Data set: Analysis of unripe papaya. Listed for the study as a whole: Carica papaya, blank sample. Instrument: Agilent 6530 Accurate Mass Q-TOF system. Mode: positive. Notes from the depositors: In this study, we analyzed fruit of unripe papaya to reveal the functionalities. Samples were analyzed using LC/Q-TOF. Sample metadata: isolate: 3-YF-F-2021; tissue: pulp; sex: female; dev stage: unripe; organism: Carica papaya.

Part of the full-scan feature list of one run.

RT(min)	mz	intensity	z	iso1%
1.96	266.122	9.4e5	1	11
1.96	476.166	4.8e4	1	21
1.96	279.120	1.0e4	-	-
1.96	432.167	4.4e3	-	-
1.97	148.061	2.3e5	1	7
1.97	311.122	2.3e4	-	-
1.97	382.081	1.2e4	-	-
1.97	230.101	6.6e3	-	-
1.97	246.096	4.5e3	-	-
1.97	264.105	8.7e3	-	-
1.97	247.090	6.2e3	-	-
1.97	283.100	5.8e3	-	-
1.98	292.103	3.1e4	1	16
1.98	249.114	1.4e4	-	-
1.98	490.174	4.1e4	1	19
1.98	637.226	5.0e3	-	-
1.98	638.216	4.5e3	1	29
1.98	310.117	1.6e5	-	-
1.98	312.120	4.9e3	-	-
1.99	381.077	8.3e4	-	-
1.99	219.025	2.8e4	-	-
1.99	525.665	1.2e4	-	-
1.99	697.222	9.0e3	1	19
1.99	383.080	8.8e3	1	16
1.99	704.209	8.4e3	2	56
1.99	446.183	7.3e3	1	23
1.99	274.091	7.2e3	-	-
1.99	293.102	4.8e3	1	33
1.99	533.653	4.4e3	2	51
2.00	525.164	2.4e4	1	34
2.00	696.221	1.8e4	2	66
2.00	522.200	1.6e4	-	-
2.00	236.111	1.5e4	-	-
2.00	543.130	9.4e3	1	25
2.00	712.196	7.5e3	-	-
2.00	606.189	5.4e3	2	58
2.00	129.064	5.3e3	-	-
2.00	145.049	5.3e4	-	-
2.00	533.154	1.0e4	-	-
2.00	365.103	7.5e3	-	-
